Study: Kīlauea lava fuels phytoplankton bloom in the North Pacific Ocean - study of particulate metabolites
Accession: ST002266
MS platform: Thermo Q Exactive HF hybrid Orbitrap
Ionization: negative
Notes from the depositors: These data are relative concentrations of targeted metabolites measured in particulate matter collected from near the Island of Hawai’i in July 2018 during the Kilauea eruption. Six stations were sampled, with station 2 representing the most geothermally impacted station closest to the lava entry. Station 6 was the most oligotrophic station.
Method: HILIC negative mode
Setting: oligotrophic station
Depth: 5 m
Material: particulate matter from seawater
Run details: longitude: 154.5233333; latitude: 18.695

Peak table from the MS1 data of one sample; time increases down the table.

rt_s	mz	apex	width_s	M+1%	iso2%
964	89.023	7.3e4	16	-	-
965	217.897	5.6e4	7	-	-
966	190.918	5.5e4	7	-	-
967	109.040	3.0e5	6	-	-
967	99.925	2.7e5	32	-	-
967	136.891	2.1e5	57	-	-
967	145.051	1.7e5	4	-	-
967	227.717	1.3e5	35	-	-
967	131.035	7.0e4	8	-	-
967	164.938	6.8e4	23	-	-
968	61.017	9.4e4	7	-	-
968	130.983	8.7e4	6	-	-
969	386.034	7.9e4	7	-	-
969	88.987	5.7e4	12	-	-
969	156.903	5.4e4	8	-	-
971	208.950	7.3e4	10	-	-
973	252.921	1.5e5	59	-	-
974	138.019	1.1e5	12	-	-
974	283.630	8.2e4	123	-	-
975	176.932	7.6e4	41	-	-
975	284.268	7.2e4	7	-	-
976	94.956	1.6e5	113	-	-
976	134.960	8.3e4	19	-	-
978	61.017	9.5e4	8	-	-
978	129.091	7.9e4	10	-	-
978	120.954	7.7e4	6	-	-
979	148.112	6.4e4	7	-	-
980	61.027	1.7e5	20	-	-
980	254.919	7.8e4	29	-	-
980	272.884	6.3e4	9	-	-
981	156.000	8.5e4	8	-	-
982	150.950	6.9e4	13	-	-
983	105.935	7.5e4	20	-	-
983	103.039	5.5e4	12	-	-
984	99.925	2.8e5	34	-	-
984	118.926	1.7e5	38	-	-
984	61.010	9.8e4	17	-	-
984	199.170	8.5e4	37	-	-
985	135.894	8.3e4	27	-	-
985	212.872	4.9e4	9	-	-
